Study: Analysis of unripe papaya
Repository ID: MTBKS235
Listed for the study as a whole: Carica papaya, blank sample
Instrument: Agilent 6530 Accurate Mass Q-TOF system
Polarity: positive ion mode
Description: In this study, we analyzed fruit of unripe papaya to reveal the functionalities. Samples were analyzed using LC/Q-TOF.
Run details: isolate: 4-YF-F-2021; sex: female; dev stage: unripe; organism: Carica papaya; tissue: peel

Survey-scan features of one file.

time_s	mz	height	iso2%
999	193.145	2.5e3	-
1000	130.967	1.6e3	-
1000	182.977	1.4e3	-
1000	109.944	1.3e3	-
1000	182.982	1.6e3	-
1000	319.207	1.3e3	-
1001	117.935	1.2e3	-
1001	193.143	2.8e3	-
1003	186.964	1.2e3	-
1004	157.966	1.7e3	-
1005	182.980	1.5e3	-
1006	117.092	1.3e3	-
1006	615.279	1.3e3	-
1007	175.977	2.0e3	-
1007	147.043	1.6e3	-
1008	432.280	1.7e3	-
1008	175.976	2.1e3	-
1008	147.041	1.2e3	-
1008	59.050	1.7e3	-
1009	99.926	1.6e3	-
1009	113.963	1.6e3	-
1010	124.963	1.2e3	-
1010	150.047	1.4e3	-
1011	150.044	1.2e3	-
1011	186.959	1.2e3	-
1014	182.981	1.6e3	-
1015	117.935	1.2e3	-
1017	150.044	1.7e3	-
1017	114.091	1.3e3	-
1019	121.140	1.4e3	-
1019	99.925	1.3e3	-
1019	150.047	1.2e3	-
1020	177.053	1.2e3	-
1020	186.957	1.2e3	-
1020	122.053	2.6e3	-
1021	121.138	1.7e3	-
1021	131.929	1.4e3	-
1021	445.181	2.1e3	-
1021	194.082	1.5e3	-
1023	130.967	1.5e3	-
1025	140.953	3.0e3	-
1028	99.925	1.3e3	-
1029	476.304	1.6e3	-
1031	186.957	1.2e3	-
1032	113.963	1.4e3	-
1032	128.952	2.3e3	-
1033	310.187	1.4e3	-
1034	406.071	1.8e3	-
1034	779.199	2.9e3	-
1034	449.105	1.2e3	-
1034	811.136	2.4e3	-
1034	230.103	2.0e3	-
1035	795.172	1.4e3	-
1035	665.077	1.4e3	-
1036	449.109	1.3e3	-
1036	847.114	1.8e3	-
1036	182.980	1.7e3	-
1037	267.178	1.3e3	-
1039	150.046	2.1e3	-
1039	247.179	1.3e3	-
1041	238.177	1.4e3	-
1041	109.944	1.4e3	-
1041	492.351	2.2e3	-
1043	371.211	1.5e3	-
1044	128.952	2.3e3	-
1045	175.976	1.9e3	-
1046	131.930	1.3e3	-
1047	255.182	1.6e3	-
1048	157.966	1.3e3	-
1049	128.950	2.4e3	-
1050	318.096	1.2e3	-
1052	103.956	1.2e3	-
1053	252.088	2.0e3	-
1054	252.085	2.6e3	-
1054	130.967	1.4e3	-
1054	246.678	2.2e3	-
1055	182.979	1.8e3	-
1056	131.929	1.3e3	-
1057	128.953	1.7e3	-
1057	181.049	1.6e3	-
1057	122.054	2.7e3	-
1058	309.688	1.5e3	-
1058	309.694	1.9e3	-
1058	128.952	2.1e3	-
1059	473.337	2.3e3	-
1059	237.674	2.1e3	-
1059	294.188	2.1e3	-
1059	279.170	1.3e3	-
1059	493.364	1.8e3	-
1060	182.981	1.5e3	-
1061	248.188	1.6e3	-
1061	267.181	2.0e3	-
1061	124.962	1.2e3	-
1062	126.966	1.2e3	-
1063	771.235	1.2e3	-
1063	157.966	1.3e3	-
1064	246.175	1.7e3	-
1064	186.957	1.2e3	-
1064	408.300	1.6e3	-
1065	256.190	2.9e3	-
